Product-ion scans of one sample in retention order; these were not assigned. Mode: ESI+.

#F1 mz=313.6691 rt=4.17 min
301.130:23 277.224:10 274.136:11 274.112:12 273.136:100 254.221:7 254.126:7 253.164:9 217.072:10 206.058:25 198.145:7 194.121:7 189.053:11 185.070:11 178.061:8 132.102:6 116.069:52 86.100:9

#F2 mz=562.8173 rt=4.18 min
472.241:35 455.248:37 455.170:39 345.175:37 344.179:100 343.198:53 342.190:59 267.170:38 264.144:40 245.122:71 230.173:45 229.159:63 227.100:54 199.147:87 171.148:35 120.069:43 118.088:65 116.074:36

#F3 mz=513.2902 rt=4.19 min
511.320:21 511.290:23 507.432:21 344.179:29 342.190:20 245.117:100 243.137:30 239.150:20 231.171:20 229.160:68 219.090:20 217.103:20 215.133:24 199.146:71 183.116:21 171.149:40 149.080:21 99.068:20

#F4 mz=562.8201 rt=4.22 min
486.119:16 473.289:16 472.284:27 344.179:100 342.172:22 255.143:19 245.116:53 244.123:22 230.168:21 230.113:58 229.152:51 227.103:41 218.137:18 211.148:23 199.148:61 171.150:32 155.119:16 118.084:27

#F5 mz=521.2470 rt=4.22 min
521.240:100 519.274:25 408.159:20 407.201:21 368.197:19 342.917:24 307.080:27 290.164:20 289.136:26 264.128:24 263.145:27 251.070:22 234.077:19 220.105:29 196.103:30 183.155:36 170.147:20 86.101:27

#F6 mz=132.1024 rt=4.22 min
132.103:100 86.087:26

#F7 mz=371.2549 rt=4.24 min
371.255:100 355.256:30 308.198:12 293.220:15 274.136:13 244.143:11 229.154:30 225.163:13 211.103:13 197.098:10 175.106:26 169.156:29 166.076:14 129.094:11 123.067:11 113.078:12 112.077:24 112.058:10

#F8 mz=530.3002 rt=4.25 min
530.295:100 509.217:21 439.136:20 351.157:23 305.201:18 284.147:23 273.173:20 272.186:20 245.132:20 234.047:17 230.157:31 229.151:63 211.151:20 161.071:21 155.086:19 132.098:23 126.058:18 116.071:24

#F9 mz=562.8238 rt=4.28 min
455.257:12 345.186:12 344.183:45 329.186:11 244.129:19 242.126:14 230.114:100 229.157:52 229.135:16 227.098:13 226.122:17 222.100:17 221.095:17 217.136:19 199.143:11 171.145:16 121.088:14 118.083:11

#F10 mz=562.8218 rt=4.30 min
546.313:28 472.251:37 429.277:28 383.229:29 375.210:28 344.181:100 344.147:38 342.172:40 327.173:32 314.171:38 314.129:33 281.173:40 245.120:52 229.153:76 217.135:60 199.143:73 183.149:46 117.074:28

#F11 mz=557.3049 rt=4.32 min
455.283:6 389.195:5 361.190:9 360.216:7 360.191:19 288.181:5 263.144:5 247.113:8 246.118:13 245.115:100 229.151:9 217.130:7 203.054:5 184.104:8 183.150:6 160.112:5 116.070:10 106.053:6

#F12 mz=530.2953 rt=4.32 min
489.096:24 471.227:21 437.238:21 401.084:22 398.091:22 368.208:19 360.179:20 321.144:23 319.146:27 315.103:21 302.155:35 281.154:20 280.163:26 274.160:20 247.156:20 229.153:100 155.089:21 116.074:19

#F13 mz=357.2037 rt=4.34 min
338.151:15 276.122:16 275.124:50 248.125:18 247.125:59 233.147:15 230.157:29 229.156:100 229.120:14 211.163:13 199.084:16 191.053:21 183.145:12 147.077:20 130.037:13 129.062:34 120.086:14 101.074:17

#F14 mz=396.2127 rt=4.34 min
394.164:17 394.137:10 354.137:10 353.136:37 326.136:11 325.144:46 307.097:8 284.114:11 273.128:9 258.062:35 255.118:11 240.049:20 230.156:15 229.157:100 229.130:21 220.077:9 180.042:10 116.073:20

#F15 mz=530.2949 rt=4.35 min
530.298:100 391.206:21 366.204:44 360.195:18 343.168:28 284.127:18 283.115:22 278.145:20 273.933:19 255.112:31 251.117:19 230.137:28 229.149:25 211.221:19 201.083:34 200.068:68 157.132:19 133.064:18

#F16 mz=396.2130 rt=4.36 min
394.151:8 353.138:36 326.150:10 326.133:10 325.138:37 310.131:9 258.067:12 257.058:9 231.164:7 230.159:16 229.156:100 229.057:10 228.103:8 209.151:8 183.163:8 169.139:11 143.103:8 139.089:8

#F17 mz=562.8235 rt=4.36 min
427.284:28 383.217:47 344.186:100 342.163:42 314.160:26 286.180:29 263.150:38 245.112:31 230.117:49 229.159:87 223.087:24 215.138:25 214.156:25 211.112:34 199.144:47 199.112:39 195.106:29 118.083:46

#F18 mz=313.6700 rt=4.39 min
302.116:4 301.131:39 274.138:24 273.135:100 266.178:4 232.119:5 231.124:10 231.086:5 217.064:6 211.147:9 206.061:12 205.080:8 188.044:17 172.023:4 163.063:4 121.105:4 117.075:17 116.072:88

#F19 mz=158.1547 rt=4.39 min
158.151:100 141.963:11

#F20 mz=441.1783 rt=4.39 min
441.182:26 421.174:6 417.241:5 296.108:8 294.128:32 267.131:13 266.132:100 266.055:9 262.102:5 244.111:6 226.132:6 217.096:6 214.056:6 213.069:18 189.169:5 167.060:5 145.049:8 141.068:6

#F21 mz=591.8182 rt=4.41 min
591.823:7 583.326:8 583.284:11 555.303:6 455.277:7 455.253:10 356.193:6 342.185:16 310.193:7 246.121:6 245.114:100 242.155:7 236.141:7 229.156:8 217.137:7 211.122:6 116.066:6 86.098:8

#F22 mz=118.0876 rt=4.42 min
118.086:100 118.068:37

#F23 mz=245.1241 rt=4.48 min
245.128:100 217.135:20 198.160:12 198.133:17 191.008:16 186.815:16 186.105:16 174.083:22

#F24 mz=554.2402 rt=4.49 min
464.944:21 404.971:20 360.191:37 340.081:21 332.181:23 326.208:25 309.141:30 308.138:23 293.102:29 292.105:100 284.138:20 264.108:62 245.126:42 230.112:20 229.161:45 185.074:19 116.073:34 84.052:24

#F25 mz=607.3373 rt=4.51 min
584.321:9 583.316:19 456.268:12 455.261:23 427.261:10 358.216:10 345.194:17 344.185:100 342.175:10 287.176:16 259.184:14 230.118:11 229.143:12 227.104:14 200.113:9 183.157:9 120.081:13 116.073:15

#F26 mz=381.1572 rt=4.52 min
381.158:100 337.164:5 315.106:5 308.139:4 301.148:5 262.194:6 235.122:5 231.127:12 227.095:4 181.076:6 171.122:7 163.062:6 147.114:6 118.086:5 110.044:6 106.044:7 105.034:43 92.930:5

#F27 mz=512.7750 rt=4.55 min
469.248:12 455.261:20 381.202:12 295.159:25 282.059:13 258.149:16 255.112:20 245.183:19 245.114:100 235.114:12 229.151:31 217.133:20 183.151:14 175.075:12 148.068:14 120.080:14 118.084:12 86.093:14

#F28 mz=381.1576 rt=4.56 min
381.157:100 364.198:16 362.192:15 356.288:16 345.208:14 335.111:19 321.073:20 320.140:15 318.869:21 273.133:16 253.048:20 231.123:18 227.091:25 184.113:15 183.112:19 169.133:31 105.032:16 101.060:19

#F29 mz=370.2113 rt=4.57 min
335.185:25 323.042:25 305.038:23 302.133:33 301.129:48 273.138:80 261.978:24 255.118:29 254.120:23 230.156:37 230.108:21 229.155:100 216.128:24 211.111:24 187.992:32 178.061:28 155.065:24 84.047:25

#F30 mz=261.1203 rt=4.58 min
261.116:100 246.180:14 245.181:15 242.027:19 237.129:18 225.135:13 197.125:33 175.121:15 164.931:20 91.005:17 86.099:21 83.088:24

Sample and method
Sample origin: Staphylococcus epidermidis
MS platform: maXis
Preparation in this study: Cultures in Tryptic Soy Broth, freeze-thawed to lyse cells, supernatant cleaned with Phree phospholipid removal plate using methanol, dried, resuspended in methanol with internal standard; LC-MS/MS on maXis qTOF.
This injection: medium: Tryptic Soy Broth; material: bacterial culture supernatant extract; setting: healthy human skin isolate; extract: methanol
Title: Staphylococcus healthy skin isolates
MassIVE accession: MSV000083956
